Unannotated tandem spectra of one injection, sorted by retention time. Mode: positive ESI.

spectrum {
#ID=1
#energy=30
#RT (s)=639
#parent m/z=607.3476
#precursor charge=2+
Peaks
87.0441[142]
89.0598[617]
102.0677[41]
110.0362[184]
133.0859[430]
149.0234[238]
177.1122[142]
193.0496[952]
194.0530[71]
221.1388[63]
237.0759[1000]
238.0794[87]
251.6648[48]
281.1021[79]
325.1285[51]
369.1546[60]
598.8358[128]
599.3375[66]
607.3500[126]
960.5960[93]
}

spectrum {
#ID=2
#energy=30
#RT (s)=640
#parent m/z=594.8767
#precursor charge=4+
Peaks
168.1069[88]
175.0967[91]
177.1122[1000]
199.1253[334]
207.6388[151]
221.1386[573]
221.6404[97]
229.6520[226]
243.1517[227]
251.6649[221]
265.1648[166]
270.8402[109]
273.6779[208]
283.1750[109]
285.5157[135]
291.1907[81]
295.6915[126]
300.1914[119]
314.8660[79]
339.7176[85]
353.2177[82]
586.3648[136]
586.6154[195]
586.8654[140]
590.6213[210]
590.8723[305]
591.1230[188]
591.3707[105]
}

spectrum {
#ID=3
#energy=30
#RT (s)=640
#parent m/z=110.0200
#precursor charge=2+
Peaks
66.7416[139]
66.8996[131]
67.8171[392]
67.8212[1000]
79.8380[161]
80.8498[153]
97.4263[715]
139.6860[135]
152.2491[156]
216.4754[182]
}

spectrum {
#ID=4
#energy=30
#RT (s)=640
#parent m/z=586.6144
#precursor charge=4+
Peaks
168.1071[119]
175.0968[96]
177.1122[1000]
190.1201[67]
193.0496[73]
199.1254[448]
207.6391[137]
221.1386[530]
221.6403[114]
229.6522[161]
237.0764[155]
238.0796[67]
243.1517[326]
243.6530[75]
251.6648[174]
256.1640[67]
265.1645[204]
270.8402[91]
273.6777[95]
281.1033[76]
283.1744[110]
285.5171[93]
295.6919[70]
300.1909[92]
309.1908[73]
314.8665[74]
327.2017[70]
353.2168[88]
}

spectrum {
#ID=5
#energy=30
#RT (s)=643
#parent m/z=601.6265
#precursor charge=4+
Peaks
168.1069[79]
175.0963[99]
177.1121[1000]
199.1252[354]
199.6260[84]
207.6387[178]
221.1384[662]
229.6517[263]
243.1518[283]
243.6530[100]
251.6645[232]
265.1649[167]
270.8403[115]
273.6779[160]
283.1750[118]
285.5159[134]
285.8499[73]
295.6905[96]
299.1390[239]
300.1912[137]
309.1909[84]
314.8662[75]
317.7046[74]
320.5420[82]
339.7183[75]
353.2160[95]
597.6215[76]
723.4445[79]
}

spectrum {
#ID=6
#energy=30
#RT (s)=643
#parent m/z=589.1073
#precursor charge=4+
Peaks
164.1042[68]
168.1069[141]
175.0964[96]
177.1121[1000]
177.6136[52]
178.1153[55]
190.1199[75]
199.1253[439]
199.6269[93]
219.1235[44]
221.1385[526]
221.6404[67]
237.0755[72]
239.1488[41]
243.1516[193]
243.6535[42]
265.1646[132]
283.1752[125]
309.1905[51]
327.2017[72]
371.2283[60]
415.2543[57]
}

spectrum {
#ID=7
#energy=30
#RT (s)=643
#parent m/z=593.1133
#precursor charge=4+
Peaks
164.1046[80]
168.1070[136]
175.0967[125]
177.1122[1000]
177.6138[56]
178.1157[57]
190.1200[67]
193.0497[350]
194.0529[63]
199.1255[461]
199.6270[70]
207.6385[64]
219.1229[56]
221.1387[675]
221.6404[91]
229.6516[78]
237.0759[664]
238.0793[129]
243.1517[259]
243.6537[56]
251.6652[84]
265.1648[193]
270.8410[79]
281.1026[91]
283.1748[108]
327.2014[65]
353.2168[57]
931.5515[62]
}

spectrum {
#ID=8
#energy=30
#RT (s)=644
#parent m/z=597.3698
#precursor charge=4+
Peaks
168.1067[135]
175.0965[125]
177.1122[1000]
190.1197[66]
193.0494[124]
199.1253[411]
207.6386[124]
221.1385[646]
221.6403[92]
229.6517[216]
237.0761[139]
243.1516[304]
251.6646[182]
256.1637[82]
265.1646[182]
270.8410[78]
273.6779[144]
283.1756[111]
285.5155[119]
295.6914[89]
300.1916[104]
309.1914[105]
327.2024[83]
353.2170[106]
397.2427[69]
589.8578[70]
594.1135[132]
594.3692[66]
}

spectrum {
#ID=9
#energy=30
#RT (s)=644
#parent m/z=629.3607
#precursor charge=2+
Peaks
87.0441[111]
89.0597[490]
110.0362[188]
133.0858[369]
149.0234[176]
177.1121[130]
193.0495[657]
194.0528[51]
221.1384[54]
237.0757[1000]
238.0790[94]
281.1021[73]
325.1288[43]
369.1552[43]
611.8437[41]
620.8483[111]
621.3499[60]
629.3615[141]
1004.6218[91]
}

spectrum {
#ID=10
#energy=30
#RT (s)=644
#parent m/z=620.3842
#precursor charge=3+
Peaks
131.0703[77]
133.0858[1000]
149.0234[110]
155.0991[79]
175.0965[66]
177.1121[512]
193.0494[335]
199.1252[125]
205.1070[160]
207.6385[65]
221.1384[259]
229.6517[133]
237.0758[542]
243.1513[116]
243.6497[110]
251.6647[130]
265.1647[75]
265.6623[98]
273.6780[86]
599.7017[64]
605.3774[162]
605.7128[100]
614.7095[158]
615.0437[106]
620.3853[316]
767.4673[65]
811.4932[66]
1004.6234[64]
}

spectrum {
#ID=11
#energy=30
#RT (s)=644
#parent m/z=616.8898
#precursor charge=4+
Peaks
175.0966[92]
177.1121[1000]
199.1254[358]
207.6386[114]
221.1385[545]
221.6400[81]
229.6519[222]
243.1517[209]
251.6646[227]
256.1638[82]
265.1646[125]
270.8399[117]
273.6778[168]
283.1755[104]
285.5157[140]
295.6912[107]
300.1921[81]
305.8668[84]
314.8667[96]
317.7045[113]
608.3796[144]
608.6287[228]
608.8807[104]
612.6343[196]
612.8845[424]
613.1359[274]
613.3848[100]
616.8927[84]
}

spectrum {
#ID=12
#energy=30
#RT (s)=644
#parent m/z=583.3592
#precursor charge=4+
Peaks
168.1070[66]
175.0966[138]
177.1121[866]
191.0914[91]
193.0494[308]
199.1253[273]
207.6388[51]
221.1382[353]
221.6401[73]
228.1281[56]
229.6516[117]
235.1180[87]
236.6415[50]
237.0759[1000]
238.0800[63]
243.1522[170]
251.6647[103]
258.6546[73]
265.1635[76]
273.6780[101]
281.1019[98]
283.1756[105]
309.1928[71]
314.8663[52]
317.7042[56]
327.2022[64]
916.5710[63]
930.5507[162]
}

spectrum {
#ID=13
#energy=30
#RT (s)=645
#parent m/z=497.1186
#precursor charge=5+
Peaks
175.0966[65]
177.1121[1000]
178.1154[64]
190.1202[76]
199.1252[355]
199.6272[84]
207.6384[60]
221.1385[477]
221.6410[80]
229.6525[136]
243.1517[219]
251.6645[141]
256.1646[62]
265.1640[151]
270.8404[72]
273.6769[78]
283.1756[94]
285.5152[92]
295.6923[65]
300.1895[59]
314.8668[61]
317.7037[72]
327.2020[83]
353.2174[59]
490.3096[71]
490.5070[76]
490.7105[86]
547.3397[58]
}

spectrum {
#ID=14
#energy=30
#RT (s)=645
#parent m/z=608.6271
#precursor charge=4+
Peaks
168.1070[112]
175.0967[106]
177.1122[1000]
178.1160[68]
180.1020[946]
193.0502[94]
199.1254[353]
207.6387[111]
221.1387[611]
221.6401[82]
229.6520[157]
237.0763[151]
243.1517[313]
251.6652[164]
256.1645[76]
265.1647[237]
270.8402[76]
273.6784[100]
281.1017[75]
283.1754[107]
285.5162[99]
287.1372[76]
300.1914[74]
303.1708[676]
327.2011[75]
353.2169[71]
484.2448[382]
605.1208[75]
}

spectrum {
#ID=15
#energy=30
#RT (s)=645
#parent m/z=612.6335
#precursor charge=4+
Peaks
168.1065[43]
177.1122[529]
178.1153[43]
193.0496[306]
199.1252[176]
207.6390[51]
221.1385[313]
221.6397[47]
229.6521[97]
237.0759[1000]
238.0792[140]
243.1513[129]
251.6646[92]
265.1648[71]
270.8397[62]
273.6776[89]
281.1020[84]
283.1753[60]
285.5157[46]
295.6914[48]
397.2433[43]
}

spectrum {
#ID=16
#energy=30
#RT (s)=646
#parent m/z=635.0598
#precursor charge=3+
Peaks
131.0702[92]
133.0859[1000]
146.0938[67]
149.0234[110]
155.0991[86]
175.0963[64]
177.1121[501]
193.0496[314]
199.1250[135]
205.1072[177]
207.6389[67]
221.1384[268]
229.6517[120]
237.0760[252]
243.1514[117]
243.6496[103]
251.6645[108]
265.1645[84]
265.6626[82]
273.6776[103]
283.1755[73]
287.6761[69]
620.0531[168]
620.3884[126]
620.7213[81]
629.3850[151]
629.7195[139]
635.0609[448]
}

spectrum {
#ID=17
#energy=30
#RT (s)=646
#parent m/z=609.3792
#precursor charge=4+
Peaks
175.0965[65]
177.1121[390]
180.1018[1000]
181.1055[43]
182.0811[63]
199.1252[138]
207.6389[43]
221.1386[193]
229.6518[68]
243.1516[99]
251.6651[62]
265.1648[63]
273.6772[45]
283.1746[46]
287.1396[70]
303.1705[757]
304.1739[71]
317.1497[65]
484.2444[409]
485.2471[49]
605.1219[88]
605.3722[100]
}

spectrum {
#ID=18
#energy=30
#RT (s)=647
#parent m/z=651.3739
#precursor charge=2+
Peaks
110.0362[183]
133.0858[414]
149.0234[260]
177.1121[134]
193.0495[1000]
194.0531[73]
221.1384[57]
237.0758[946]
238.0792[82]
281.1021[92]
325.1282[72]
369.1550[52]
642.8615[151]
643.3635[71]
651.3753[218]
1048.6478[69]
}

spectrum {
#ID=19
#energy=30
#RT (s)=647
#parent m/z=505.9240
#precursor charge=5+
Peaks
175.0967[87]
177.1121[1000]
178.1151[75]
190.1196[80]
199.1252[426]
199.6276[82]
207.6386[115]
221.1385[567]
221.6407[105]
229.6520[146]
243.1515[184]
251.6646[177]
265.1644[148]
270.8399[99]
273.6779[114]
283.1753[96]
285.5151[116]
295.6913[78]
300.1900[86]
309.1914[72]
314.8669[65]
317.7045[78]
327.2014[66]
339.7182[65]
499.1141[77]
499.3161[94]
503.3096[70]
591.3622[84]
}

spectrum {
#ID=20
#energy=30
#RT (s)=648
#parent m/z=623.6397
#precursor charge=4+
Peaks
175.0965[107]
177.1121[1000]
199.1253[467]
199.6273[96]
205.1074[66]
207.6389[140]
221.1384[768]
221.6399[116]
229.6519[226]
239.1485[69]
243.1516[280]
243.6519[116]
251.6647[198]
256.1639[93]
265.1645[212]
270.8400[123]
271.1750[89]
273.6778[163]
283.1745[103]
285.5155[135]
295.6910[100]
300.1921[84]
309.1918[80]
317.7040[72]
327.2010[90]
353.2182[91]
397.2446[66]
619.6349[66]
}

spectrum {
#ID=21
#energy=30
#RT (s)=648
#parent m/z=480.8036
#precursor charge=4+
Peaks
133.0858[1000]
134.0892[72]
146.0939[131]
155.0992[158]
168.1071[83]
175.0965[60]
177.1121[652]
184.0742[45]
199.1255[192]
199.6277[47]
205.1076[94]
207.6387[76]
221.1382[335]
221.6380[57]
229.6522[63]
243.1515[139]
243.6499[99]
251.6642[92]
265.1647[111]
265.6628[62]
273.6775[53]
283.1751[66]
287.6763[43]
327.2019[59]
591.3608[83]
629.3868[45]
635.0627[79]
635.3945[81]
}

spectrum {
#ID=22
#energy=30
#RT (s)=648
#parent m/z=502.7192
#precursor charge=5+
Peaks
175.0966[68]
177.1121[1000]
178.1157[67]
190.1203[78]
193.0497[67]
199.1250[443]
199.6268[89]
207.6388[102]
221.1386[597]
221.6398[87]
229.6517[224]
243.1517[262]
243.6532[60]
251.6642[161]
256.1655[101]
265.1656[148]
270.8398[80]
273.6772[179]
283.1754[118]
285.5161[57]
295.6911[80]
300.1912[71]
300.5265[69]
327.2007[99]
353.2170[81]
547.3331[98]
591.3606[55]
679.4136[56]
}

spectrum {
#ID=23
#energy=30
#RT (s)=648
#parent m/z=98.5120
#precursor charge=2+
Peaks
55.0549[195]
57.9354[245]
63.0503[66]
67.7811[792]
70.0657[122]
71.0498[118]
72.9377[266]
79.0546[261]
81.0701[1000]
87.0040[344]
90.9475[93]
96.0094[110]
97.0096[144]
111.3791[70]
113.9638[361]
116.9718[113]
120.8115[70]
125.8259[80]
131.9743[272]
155.3169[87]
196.1724[75]
}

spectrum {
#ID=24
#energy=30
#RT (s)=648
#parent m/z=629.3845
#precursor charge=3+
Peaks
131.0702[56]
133.0859[1000]
134.0892[56]
146.0932[69]
149.0235[181]
155.0990[95]
175.0970[61]
177.1122[523]
193.0497[446]
199.1253[145]
205.1075[65]
207.6384[80]
221.1385[264]
229.6521[98]
237.0759[833]
238.0790[79]
243.1510[90]
251.6645[118]
265.1652[80]
273.6781[61]
281.1021[433]
283.1746[77]
325.1286[269]
620.8487[218]
621.3510[86]
916.5622[54]
960.5936[65]
1004.6245[84]
}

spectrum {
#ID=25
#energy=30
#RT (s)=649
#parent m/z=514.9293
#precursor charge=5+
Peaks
177.1121[1000]
178.1153[89]
190.1203[69]
199.1252[323]
199.6277[64]
207.6385[70]
221.1387[578]
221.6405[80]
229.6520[168]
243.1516[249]
251.6641[115]
256.1644[65]
265.1648[126]
270.8410[99]
273.6785[79]
283.1755[106]
285.5163[66]
295.6912[96]
300.1914[62]
309.1909[73]
314.8673[61]
327.2017[68]
353.2184[69]
507.9177[100]
508.1199[123]
508.3209[101]
591.3630[69]
635.3868[70]
}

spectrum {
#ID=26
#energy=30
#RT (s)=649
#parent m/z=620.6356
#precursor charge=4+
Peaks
175.0965[193]
177.1121[1000]
178.1154[87]
191.0914[90]
193.0493[192]
199.1252[306]
207.6391[94]
219.1233[83]
221.1385[480]
221.6402[78]
229.6520[197]
235.1173[71]
237.0762[317]
243.1517[171]
251.6647[144]
265.1648[138]
273.6781[129]
281.1022[161]
283.1753[94]
295.6916[113]
325.1291[163]
327.2018[68]
611.8746[107]
612.1254[107]
616.1298[207]
616.3796[344]
616.6310[215]
620.6345[171]
}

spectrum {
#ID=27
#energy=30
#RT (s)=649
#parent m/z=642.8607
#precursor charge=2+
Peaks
89.0598[471]
110.0363[205]
133.0859[360]
149.0235[123]
177.1122[142]
193.0496[333]
221.1387[70]
237.0759[1000]
238.0793[85]
281.1024[85]
325.1282[44]
1048.6483[60]
}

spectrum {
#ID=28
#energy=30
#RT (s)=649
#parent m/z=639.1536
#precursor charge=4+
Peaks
177.1122[1000]
178.1157[89]
199.1253[387]
207.6389[117]
221.1386[562]
221.6402[97]
229.6519[271]
243.1518[264]
251.6646[257]
265.1646[163]
273.6780[163]
283.1754[116]
285.5161[109]
291.1910[97]
295.6911[117]
300.1912[104]
309.1906[89]
314.8673[87]
327.2018[96]
353.2183[88]
630.6411[209]
630.8914[157]
634.6486[328]
634.8984[568]
635.1484[384]
635.3970[213]
639.1551[355]
772.8170[89]
}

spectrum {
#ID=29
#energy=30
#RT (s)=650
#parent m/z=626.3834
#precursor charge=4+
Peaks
175.0965[118]
177.1121[1000]
177.6142[56]
178.1148[69]
190.1201[94]
199.1252[444]
199.6268[86]
205.1071[50]
207.6388[49]
219.1230[49]
221.1384[632]
221.6398[104]
229.6518[81]
243.1517[311]
243.6526[66]
251.6644[77]
265.1646[180]
270.8409[97]
273.6780[51]
283.1750[104]
285.5158[55]
287.1769[56]
309.1910[56]
327.2014[83]
353.2168[67]
371.2281[58]
610.7113[63]
620.0378[85]
}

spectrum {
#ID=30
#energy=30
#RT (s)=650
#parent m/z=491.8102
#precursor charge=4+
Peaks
146.0937[189]
155.0990[186]
168.1072[105]
175.0965[164]
177.1121[1000]
178.1150[81]
190.1197[80]
199.1253[365]
205.1072[195]
221.1385[537]
221.6386[92]
229.6517[144]
243.1515[175]
243.6499[233]
251.6649[154]
265.1639[127]
265.6628[228]
273.6777[78]
283.1751[120]
287.6751[102]
431.3352[111]
476.5516[79]
487.8048[84]
591.3655[99]
635.3906[132]
649.7354[95]
650.0701[128]
650.4017[99]
}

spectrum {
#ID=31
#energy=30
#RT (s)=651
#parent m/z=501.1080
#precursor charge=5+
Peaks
175.0968[82]
177.1122[1000]
177.6136[70]
178.1155[79]
190.1201[94]
193.0497[72]
199.1254[387]
199.6268[82]
219.1221[61]
221.1386[536]
221.6399[75]
222.1423[41]
243.1515[195]
243.6531[48]
251.6639[52]
265.1649[169]
281.1018[65]
283.1750[94]
325.1287[46]
327.2018[86]
371.2271[51]
415.2513[42]
478.1980[79]
479.1950[46]
493.2665[61]
503.3086[55]
635.3907[40]
}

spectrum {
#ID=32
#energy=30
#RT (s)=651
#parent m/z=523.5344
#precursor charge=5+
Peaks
199.1252[736]
199.6270[163]
207.6387[185]
221.1386[1000]
221.6403[168]
229.6519[320]
243.1516[470]
251.6647[319]
265.1642[282]
270.8401[203]
273.6772[228]
283.1748[154]
285.5156[197]
295.6913[158]
300.1907[158]
305.8665[146]
309.1901[140]
314.8663[154]
327.2021[134]
353.2181[133]
516.7249[275]
516.9250[333]
517.1257[267]
517.3270[178]
520.3312[161]
591.3613[142]
635.3909[146]
696.4385[126]
}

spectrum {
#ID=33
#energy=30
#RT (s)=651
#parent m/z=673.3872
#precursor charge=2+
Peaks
110.0362[198]
133.0858[366]
149.0234[175]
177.1120[125]
193.0494[672]
194.0529[44]
221.1384[54]
237.0757[1000]
238.0790[91]
281.1019[84]
325.1283[55]
369.1539[53]
664.8747[121]
665.3759[63]
673.3874[228]
1092.6724[77]
}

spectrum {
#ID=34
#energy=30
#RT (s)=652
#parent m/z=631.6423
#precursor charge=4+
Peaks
175.0965[177]
177.1121[1000]
178.1153[79]
190.1205[73]
191.0914[79]
199.1252[305]
207.6386[96]
221.1384[460]
229.6519[125]
235.1181[81]
243.1517[169]
251.6641[135]
258.6544[95]
265.1648[134]
273.6785[99]
280.6679[76]
283.1750[123]
622.8790[85]
623.1309[156]
623.3821[129]
627.1369[216]
627.3864[540]
627.6361[339]
627.8862[123]
631.6425[299]
762.8010[76]
777.4757[89]
777.8112[72]
}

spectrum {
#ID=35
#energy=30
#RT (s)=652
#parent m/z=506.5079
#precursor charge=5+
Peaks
175.0962[81]
177.1121[1000]
177.6138[93]
178.1149[50]
190.1197[93]
199.1252[420]
199.6266[76]
207.0653[666]
208.0686[63]
221.1385[466]
221.6407[80]
243.1514[162]
243.6519[42]
250.4882[44]
265.1646[107]
283.1749[118]
327.2014[91]
371.2271[60]
415.2534[66]
459.2796[46]
489.2331[160]
503.3053[48]
547.3339[45]
591.3597[44]
}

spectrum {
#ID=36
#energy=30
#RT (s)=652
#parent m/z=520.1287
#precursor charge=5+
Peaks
190.1196[127]
199.1251[636]
199.6270[119]
207.6389[242]
221.1386[1000]
221.6406[140]
229.6517[319]
243.1515[494]
243.6534[116]
251.6647[259]
256.1638[117]
265.1646[260]
270.8407[171]
273.6776[278]
283.1750[170]
285.5150[163]
287.1777[98]
295.6905[177]
300.1911[145]
305.8667[98]
309.1897[142]
317.7036[115]
327.2006[117]
328.7098[106]
353.2173[171]
371.2286[102]
547.3342[102]
635.3892[94]
}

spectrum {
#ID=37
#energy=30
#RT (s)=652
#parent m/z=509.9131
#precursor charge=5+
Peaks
175.0966[103]
177.1123[1000]
177.6140[79]
178.1155[67]
190.1201[102]
199.1255[452]
199.6273[102]
219.1232[46]
221.1387[593]
221.6399[93]
229.6515[80]
243.1516[265]
243.6529[64]
251.6644[66]
265.1649[171]
270.8404[50]
273.6781[47]
283.1756[118]
287.1781[40]
309.1919[51]
327.2013[86]
353.2181[47]
371.2280[79]
415.2549[59]
459.2794[47]
503.3073[47]
547.3346[44]
679.4147[45]
}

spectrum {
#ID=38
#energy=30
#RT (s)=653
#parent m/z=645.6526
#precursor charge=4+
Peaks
177.1123[1000]
178.1156[80]
199.1252[438]
199.6277[92]
207.6381[148]
221.1387[653]
221.6404[93]
229.6523[268]
243.1521[302]
251.6647[347]
256.1648[94]
265.1640[160]
270.8400[104]
273.6788[203]
283.1758[130]
285.5158[119]
291.1920[95]
295.6933[118]
300.1917[135]
305.8673[91]
309.1916[92]
327.1997[118]
335.2175[82]
353.2176[72]
397.2444[76]
797.4967[81]
872.5444[70]
916.5645[76]
}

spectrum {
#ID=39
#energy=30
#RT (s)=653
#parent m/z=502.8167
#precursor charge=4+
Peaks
146.0938[143]
155.0992[177]
175.0966[111]
177.1122[1000]
199.1254[344]
205.1073[224]
207.6390[89]
221.1387[497]
221.6384[109]
229.6522[135]
243.1517[191]
243.6502[213]
251.6645[97]
265.1651[146]
265.6627[191]
273.6775[79]
283.1757[130]
287.6761[135]
309.6886[81]
498.5596[94]
498.8129[127]
547.3344[74]
591.3647[117]
635.3895[111]
657.4037[74]
664.4124[92]
664.7486[87]
679.4158[88]
}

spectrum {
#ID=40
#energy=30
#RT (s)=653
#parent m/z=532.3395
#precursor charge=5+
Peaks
190.1200[133]
199.1255[608]
199.6272[120]
207.6389[212]
221.1387[1000]
221.6404[199]
229.6521[277]
243.1521[334]
251.6649[292]
265.1650[254]
270.8407[154]
273.6780[236]
283.1750[169]
285.5163[166]
291.1920[128]
295.6914[202]
300.1912[151]
309.1914[160]
317.7043[195]
327.2008[115]
353.2178[126]
525.5299[258]
525.7303[309]
525.9312[244]
526.1301[155]
529.3354[133]
591.3632[118]
635.3906[125]
}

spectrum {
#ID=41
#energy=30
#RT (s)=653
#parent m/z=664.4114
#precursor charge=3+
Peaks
149.0235[154]
155.0993[64]
175.0966[54]
177.1122[387]
193.0496[364]
199.1254[96]
205.1073[108]
207.6389[65]
221.1387[208]
229.6520[99]
237.0761[1000]
238.0795[89]
243.1515[100]
243.6500[91]
251.6648[92]
265.6629[71]
281.1021[189]
283.1753[56]
287.6758[56]
325.1292[55]
649.4059[71]
649.7383[89]
658.7357[110]
659.0710[136]
659.4043[57]
664.4120[299]
811.4908[53]
1092.6703[75]
}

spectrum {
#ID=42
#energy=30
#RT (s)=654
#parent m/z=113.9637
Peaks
69.8697[278]
71.1912[322]
84.3383[303]
89.6255[320]
97.4213[765]
97.4281[1000]
}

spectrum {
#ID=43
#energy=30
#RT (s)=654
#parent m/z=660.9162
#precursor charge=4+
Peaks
199.1253[532]
207.6389[173]
221.1386[744]
221.6404[156]
229.6521[291]
243.1518[312]
251.6646[358]
265.1646[192]
273.6778[205]
283.1752[135]
285.5165[156]
295.6907[138]
300.1916[139]
314.8668[145]
320.5419[154]
335.2190[148]
652.4061[216]
652.6547[281]
652.9061[190]
656.6626[609]
656.9116[1000]
657.1613[627]
657.4121[272]
657.6592[195]
660.9190[423]
787.4938[195]
801.8362[148]
831.5212[132]
}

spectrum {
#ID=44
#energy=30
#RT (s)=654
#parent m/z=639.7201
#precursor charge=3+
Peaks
133.0858[1000]
146.0936[87]
147.0649[64]
155.0991[86]
168.1069[51]
175.0966[123]
177.1122[497]
178.1149[52]
199.1254[125]
205.1070[109]
221.1384[289]
221.6381[56]
229.6519[110]
235.1173[52]
243.1510[110]
243.6505[60]
251.6653[117]
258.6536[53]
265.1649[71]
273.6771[60]
283.1751[49]
327.2003[45]
624.7093[68]
625.0488[81]
634.0468[141]
634.3863[79]
639.7203[566]
826.5019[44]
}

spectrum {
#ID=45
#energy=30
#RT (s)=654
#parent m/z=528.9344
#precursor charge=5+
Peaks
190.1200[98]
199.1252[626]
199.6270[95]
207.6386[147]
219.1234[90]
221.1385[1000]
221.6406[203]
229.6518[258]
243.1517[438]
243.6533[92]
251.6644[317]
256.1641[111]
265.1650[252]
270.8392[176]
273.6779[232]
274.1804[94]
283.1762[189]
285.5154[196]
285.8492[120]
295.6907[164]
300.1917[192]
309.1904[154]
314.8660[145]
317.7052[118]
327.2017[102]
353.2180[121]
591.3594[103]
635.3898[104]
}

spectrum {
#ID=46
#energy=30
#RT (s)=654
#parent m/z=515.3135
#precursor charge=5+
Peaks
177.1121[1000]
177.6141[81]
178.1157[66]
190.1204[99]
197.6259[44]
199.1254[403]
199.6269[96]
221.1386[526]
221.6401[89]
239.1490[41]
243.1516[179]
265.1651[115]
283.1754[121]
309.1918[45]
327.2020[74]
371.2276[65]
415.2519[75]
459.2802[49]
547.3338[45]
}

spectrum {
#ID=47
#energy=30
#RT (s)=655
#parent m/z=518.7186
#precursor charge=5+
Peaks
178.1160[113]
190.1199[213]
193.0503[89]
199.1255[759]
199.6270[117]
207.6389[82]
212.1334[79]
219.1229[70]
221.1389[1000]
221.6402[159]
229.6517[138]
237.0754[161]
239.1489[67]
243.1519[396]
243.6534[146]
251.6641[74]
265.1650[400]
283.1751[219]
299.0617[137]
309.1900[149]
327.2019[147]
353.2186[112]
371.2268[110]
415.2545[97]
459.2817[97]
503.3079[71]
547.3346[85]
591.3596[55]
}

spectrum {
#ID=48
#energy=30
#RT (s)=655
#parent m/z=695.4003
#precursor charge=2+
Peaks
110.0362[201]
133.0859[321]
149.0234[158]
177.1121[107]
193.0496[527]
237.0759[1000]
238.0793[85]
281.1021[91]
325.1286[50]
369.1547[55]
686.8881[99]
687.3906[55]
695.4009[234]
1136.7014[55]
}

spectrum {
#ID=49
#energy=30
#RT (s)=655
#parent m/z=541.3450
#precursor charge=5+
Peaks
199.1253[660]
199.6273[121]
207.6388[170]
221.1387[1000]
221.6407[142]
229.6521[236]
243.1518[372]
251.6648[250]
265.1648[235]
270.8399[124]
273.6781[191]
283.1748[167]
285.5158[167]
295.6917[139]
300.1920[140]
309.1908[126]
317.7054[180]
327.2016[123]
344.2184[129]
534.3353[219]
534.5370[264]
534.7359[350]
534.9372[129]
537.7397[130]
537.9410[226]
538.1415[211]
591.3634[122]
635.3916[169]
}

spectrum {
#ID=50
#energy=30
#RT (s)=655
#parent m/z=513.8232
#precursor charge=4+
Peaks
146.0939[160]
155.0990[221]
168.1071[121]
175.0965[95]
177.1122[1000]
199.1253[357]
205.1074[211]
207.6384[91]
221.1386[566]
221.6387[132]
229.6518[152]
243.1516[218]
243.6503[241]
251.6649[124]
265.1645[140]
265.6626[225]
273.6790[90]
283.1752[119]
287.6756[139]
309.6882[76]
327.2024[84]
509.5673[102]
591.3636[105]
635.3897[134]
679.0887[94]
679.4191[186]
701.4277[72]
723.4418[80]
}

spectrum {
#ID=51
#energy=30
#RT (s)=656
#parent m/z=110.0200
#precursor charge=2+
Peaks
59.2313[732]
61.8795[989]
70.4963[1000]
112.6270[869]
130.3649[706]
130.3759[931]
132.4349[950]
}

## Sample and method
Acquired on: Thermo Scientific Q Exactive Plus
